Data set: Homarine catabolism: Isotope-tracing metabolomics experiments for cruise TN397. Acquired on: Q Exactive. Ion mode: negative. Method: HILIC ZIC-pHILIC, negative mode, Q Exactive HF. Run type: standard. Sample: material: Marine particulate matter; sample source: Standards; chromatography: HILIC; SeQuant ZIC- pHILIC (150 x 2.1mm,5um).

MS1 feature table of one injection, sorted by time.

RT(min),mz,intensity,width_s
6.03,135.067,2.6e5,34
6.03,116.024,2.4e5,38
6.03,119.024,1.4e5,28
6.03,336.328,7.8e4,77
6.03,155.035,7.6e4,36
6.03,101.034,6.9e4,29
6.03,132.039,5.9e4,6
6.03,187.098,5.1e4,8
6.03,115.006,4.4e4,28
6.03,112.014,3.9e4,16
6.04,159.067,4.7e5,39
6.04,171.067,4.6e5,21
6.04,96.056,4.3e5,66
6.04,186.078,4.0e5,38
6.04,108.019,3.5e5,7
6.04,177.078,3.5e5,29
6.04,162.066,3.0e5,21
6.04,173.083,2.7e5,20
6.04,160.062,2.3e5,7
6.04,125.035,2.2e5,5
6.04,198.078,2.2e5,37
6.04,161.082,1.9e5,20
6.04,104.024,1.9e5,7
6.04,200.094,1.8e5,20
6.04,146.035,1.7e5,21
6.04,152.046,1.5e5,11
6.04,213.089,1.5e5,14
6.04,199.073,1.4e5,13
6.04,133.059,1.3e5,48
6.04,117.020,1.3e5,13
6.04,183.067,1.3e5,12
6.04,164.082,1.2e5,14
6.04,188.093,1.1e5,21
6.04,187.073,1.1e5,32
6.04,119.035,1.0e5,8
6.04,123.019,1.0e5,26
6.04,126.030,9.8e4,5
6.04,228.089,9.6e4,18
6.04,170.047,9.6e4,8
6.04,239.106,7.9e4,36
6.04,112.039,7.9e4,19
6.04,227.105,7.8e4,20
6.04,151.050,7.7e4,20
6.04,201.089,7.4e4,36
6.04,99.055,7.2e4,45
6.04,193.073,7.2e4,13
6.04,178.073,7.0e4,28
6.04,139.062,6.8e4,18
6.04,96.019,5.9e4,21
6.04,218.104,5.7e4,22
6.04,147.055,4.1e4,12
6.08,189.089,4.2e4,7
6.09,134.046,2.0e5,6
6.09,227.202,4.3e4,21
6.11,119.060,1.8e5,20
6.11,191.093,1.2e5,18
6.11,131.043,5.4e4,11
6.11,136.948,4.4e4,16
6.12,105.982,3.8e4,8
6.15,139.937,7.6e4,66
6.15,211.912,4.6e4,11
6.16,248.766,5.7e4,30
6.18,115.014,5.0e4,7
6.20,329.049,2.8e5,59
6.20,91.039,9.9e4,39
6.20,137.046,9.6e4,6
6.20,171.138,6.4e4,59
6.20,132.019,4.5e4,5
6.21,175.062,3.3e5,11
6.21,94.029,1.9e5,47
6.21,202.073,1.9e5,5
6.21,160.051,1.6e5,8
6.21,133.040,1.4e5,6
6.21,164.046,9.7e4,8
6.21,117.019,9.0e4,16
6.21,201.078,8.8e4,26
6.21,150.030,8.2e4,31
6.21,191.057,7.9e4,22
6.21,203.093,7.6e4,14
6.21,196.062,7.3e4,5
6.21,193.073,6.9e4,5
6.21,229.084,6.6e4,12
6.21,93.028,5.6e4,12
6.21,96.019,5.5e4,7
6.21,116.933,4.9e4,18
6.21,215.010,4.8e4,13
6.23,129.055,7.0e4,6
6.23,311.169,4.5e4,4
6.24,134.046,2.0e5,9
6.24,112.985,3.9e4,11
6.27,239.140,8.9e4,93
6.27,61.043,5.4e4,15
6.29,78.966,5.1e4,11
6.30,61.027,1.1e5,16
6.32,61.001,4.8e5,8
6.32,136.039,4.0e5,23
6.32,211.073,6.2e4,12
6.32,473.283,3.6e4,8
6.33,134.046,1.8e5,29
6.33,124.059,3.9e4,11
